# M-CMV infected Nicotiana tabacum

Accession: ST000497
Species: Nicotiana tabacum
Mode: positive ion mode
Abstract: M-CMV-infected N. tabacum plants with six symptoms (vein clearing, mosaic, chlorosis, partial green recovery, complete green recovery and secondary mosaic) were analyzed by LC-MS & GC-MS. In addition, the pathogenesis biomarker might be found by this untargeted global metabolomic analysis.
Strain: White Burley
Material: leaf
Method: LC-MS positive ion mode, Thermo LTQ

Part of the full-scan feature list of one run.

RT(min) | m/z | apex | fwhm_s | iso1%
0.75 | 394.0 | 1.2e4 | 3 | -
0.76 | 255.1 | 2.8e4 | 3 | -
0.77 | 143.1 | 2.1e4 | 8 | -
0.77 | 369.5 | 1.9e4 | 3 | -
0.78 | 372.3 | 2.7e4 | 2 | -
0.78 | 244.3 | 1.7e4 | 2 | -
0.79 | 225.0 | 2.9e4 | 3 | -
0.80 | 104.0 | 6.4e4 | 2 | -
0.81 | 184.1 | 5.1e4 | 2 | -
0.81 | 240.1 | 2.1e4 | 3 | -
0.81 | 215.1 | 1.4e4 | 4 | -
0.81 | 278.5 | 3.5e4 | 8 | -
0.81 | 302.1 | 1.8e4 | 3 | -
0.82 | 522.2 | 2.3e4 | 3 | 21
0.83 | 269.2 | 2.5e4 | 2 | -
0.83 | 224.2 | 1.4e4 | 20 | -
0.84 | 277.3 | 6.4e4 | 4 | -
0.85 | 246.3 | 6.1e4 | 2 | -
0.85 | 264.2 | 4.9e4 | 2 | -
0.85 | 247.9 | 4.8e4 | 5 | -
0.85 | 306.2 | 2.8e4 | 2 | -
0.85 | 247.3 | 1.8e4 | 4 | -
0.85 | 380.1 | 2.0e4 | 2 | 25
0.85 | 123.1 | 1.8e4 | 23 | -
0.85 | 265.2 | 1.6e4 | 2 | -
0.85 | 283.2 | 1.5e4 | 2 | -
0.86 | 182.1 | 4.4e4 | 5 | -
0.86 | 190.2 | 1.7e4 | 4 | -
0.86 | 684.2 | 1.2e4 | 2 | 32
0.87 | 101.0 | 3.8e4 | 30 | -
0.87 | 464.1 | 2.5e4 | 2 | 18
0.87 | 267.2 | 5.3e4 | 2 | 18
0.87 | 500.1 | 1.8e4 | 2 | 42
0.88 | 167.0 | 5.1e4 | 4 | -
0.88 | 157.1 | 3.0e4 | 5 | -
0.88 | 320.1 | 1.5e4 | 3 | -
0.88 | 344.2 | 1.4e4 | 2 | 24
0.88 | 236.2 | 1.2e4 | 2 | -
0.88 | 293.2 | 1.2e4 | 10 | -
0.89 | 206.2 | 3.8e4 | 6 | -
0.89 | 203.1 | 2.9e4 | 2 | -
0.89 | 436.8 | 2.5e4 | 4 | 19
0.89 | 340.2 | 6.9e4 | 4 | -
0.90 | 368.3 | 1.2e4 | 4 | -
0.91 | 369.0 | 4.7e4 | 2 | 16
0.91 | 271.1 | 2.2e4 | 2 | -
0.91 | 414.0 | 2.1e4 | 2 | -
0.91 | 209.0 | 1.8e4 | 3 | -
0.91 | 325.1 | 1.3e4 | 5 | -
0.91 | 610.1 | 1.2e4 | 2 | -
0.91 | 132.1 | 5.2e4 | 2 | -
0.92 | 217.1 | 2.3e4 | 3 | -
0.93 | 284.1 | 2.7e4 | 2 | -
0.93 | 179.1 | 2.6e4 | 2 | -
0.93 | 88.0 | 2.2e4 | 25 | -
0.94 | 303.1 | 2.5e4 | 2 | -
0.94 | 341.3 | 1.9e4 | 3 | 26
0.94 | 212.0 | 1.8e4 | 2 | -
0.95 | 487.2 | 3.9e4 | 2 | 18
0.95 | 151.2 | 3.1e4 | 15 | -
0.95 | 396.0 | 2.7e4 | 2 | 24
0.95 | 395.2 | 1.5e4 | 2 | -
0.95 | 235.0 | 3.1e4 | 2 | -
0.95 | 122.0 | 1.6e4 | 5 | -
0.95 | 191.1 | 1.5e4 | 2 | -
0.95 | 234.1 | 1.4e4 | 11 | -
0.96 | 258.2 | 2.0e4 | 4 | -
0.96 | 192.1 | 1.6e4 | 3 | -
0.97 | 220.1 | 6.5e4 | 2 | 17
0.97 | 197.3 | 2.1e4 | 9 | -
0.97 | 300.2 | 1.4e4 | 3 | -
0.98 | 95.9 | 2.9e4 | 2 | -
0.98 | 446.2 | 1.5e4 | 2 | 30
0.98 | 208.1 | 1.4e4 | 5 | -
0.98 | 782.4 | 1.3e4 | 3 | 41
0.99 | 219.2 | 4.2e4 | 3 | -
0.99 | 174.1 | 2.4e4 | 4 | -
0.99 | 100.1 | 1.8e4 | 3 | -
0.99 | 218.2 | 1.3e4 | 3 | -
1.00 | 86.0 | 4.6e4 | 2 | -
1.00 | 346.1 | 3.6e4 | 2 | 16
1.00 | 91.0 | 3.2e4 | 31 | -
1.01 | 391.2 | 1.8e4 | 20 | -
1.02 | 298.2 | 1.4e4 | 2 | -
1.03 | 186.1 | 3.5e4 | 28 | -
1.03 | 238.2 | 3.0e4 | 2 | -
1.03 | 194.2 | 2.6e4 | 2 | -
1.03 | 189.1 | 1.3e4 | 3 | -
1.04 | 253.1 | 1.4e4 | 3 | -
1.05 | 87.0 | 5.9e4 | 2 | -
1.05 | 253.9 | 1.8e4 | 2 | -
1.05 | 128.1 | 1.2e4 | 2 | -
1.06 | 235.0 | 1.6e4 | 2 | -
1.06 | 427.1 | 3.1e4 | 3 | 37
1.06 | 222.0 | 1.5e4 | 2 | -
1.06 | 426.5 | 1.3e4 | 3 | -
1.08 | 338.3 | 5.2e4 | 2 | -
1.08 | 242.9 | 1.9e4 | 2 | -
1.08 | 448.1 | 1.9e4 | 3 | -
1.09 | 284.1 | 2.4e4 | 2 | -
